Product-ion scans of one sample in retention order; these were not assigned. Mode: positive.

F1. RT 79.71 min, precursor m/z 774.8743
<mz>774.4484 774.5069 774.5775 774.6336 774.8754 775.0957 775.1620 775.2274 775.2932 775.3589</mz>
<abundance>1 1 1 1 100 1 1 1 1 1</abundance>

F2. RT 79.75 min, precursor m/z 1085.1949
<mz>378.7733 816.3653 898.9340 1039.0850 1054.9342 1067.2365 1068.2869 1085.1945</mz>
<abundance>4 5 5 5 9 41 100 46</abundance>

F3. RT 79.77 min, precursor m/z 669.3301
<mz>295.3244 312.3686 340.0542 539.4042 552.7321 609.4892 611.6331 650.4118 651.7052 652.4521</mz>
<abundance>100 5 31 4 40 6 4 7 46 97</abundance>

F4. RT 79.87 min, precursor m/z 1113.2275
<mz>1055.1780 1095.2377 1096.3248</mz>
<abundance>4 35 100</abundance>

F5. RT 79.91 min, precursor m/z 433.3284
<mz>127.0860 141.0956 149.1269 275.1111 289.1036 293.1213 307.2321 321.0095 415.3014 416.3639</mz>
<abundance>73 75 13 100 100 34 21 4 9 7</abundance>

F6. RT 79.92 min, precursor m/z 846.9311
<mz>184.0728 338.3768 356.3871 534.5933 590.6577 828.9199 846.9313</mz>
<abundance>12 10 100 7 13 7 46</abundance>

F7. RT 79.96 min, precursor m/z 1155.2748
<mz>340.3151 516.8622 576.9256 578.2829 656.1367 723.5438 743.9941 899.0343 916.8933 986.9705 1011.0489 1036.0718 1042.4678 1054.5973 1095.2164 1097.3909 1106.9980 1110.2153 1127.1379 1136.4735 1137.2808 1138.3768</mz>
<abundance>6 10 14 11 6 11 7 10 8 8 10 10 12 7 6 10 10 12 6 8 48 100</abundance>

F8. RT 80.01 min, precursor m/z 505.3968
<mz>193.2444 228.2620 268.9801 277.0960 283.3075 308.2861 321.0364 322.2208 323.2907 357.4305 385.2501 389.2490 421.1113 431.5129 444.8824 447.2278 470.2669 483.9727 487.2403 488.2589 489.1762 497.2692</mz>
<abundance>17 6 13 7 10 13 7 11 9 7 10 11 9 8 11 57 9 10 100 23 26 17</abundance>

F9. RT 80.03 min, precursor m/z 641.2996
<mz>267.1994 339.8930 524.4973 622.8379 623.5999 624.2770</mz>
<abundance>64 20 8 19 42 100</abundance>

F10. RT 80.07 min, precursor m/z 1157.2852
<mz>273.2896 293.3612 381.3716 552.2854 607.7331 769.8447 835.0836 854.0844 858.1042 893.5873 900.6755 919.5469 1046.0459 1057.7994 1059.1362 1094.2031 1100.1136 1115.3396 1134.3879 1139.3081 1140.2739 1157.2817</mz>
<abundance>3 2 4 3 5 8 5 3 3 8 4 3 3 4 5 4 8 2 4 23 17 100</abundance>

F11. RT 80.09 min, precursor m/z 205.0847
<mz>128.6919 140.6598 149.0140 192.3371</mz>
<abundance>67 67 100 81</abundance>

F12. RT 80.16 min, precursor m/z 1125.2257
<mz>276.3259 746.0161 771.0936 871.0089 1012.2378 1063.8877 1065.4083 1078.1816 1084.0026 1089.4237 1090.3567 1107.2676 1108.3447</mz>
<abundance>5 5 8 4 6 8 6 6 5 13 22 43 100</abundance>

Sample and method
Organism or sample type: Homo sapiens
Mass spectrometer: LTQ Orbitrap Velos
Material: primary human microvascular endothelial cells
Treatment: icMERS-CoV infection
Extract: MPLEx chloroform phase (lipids)
Time: 48 h
Method: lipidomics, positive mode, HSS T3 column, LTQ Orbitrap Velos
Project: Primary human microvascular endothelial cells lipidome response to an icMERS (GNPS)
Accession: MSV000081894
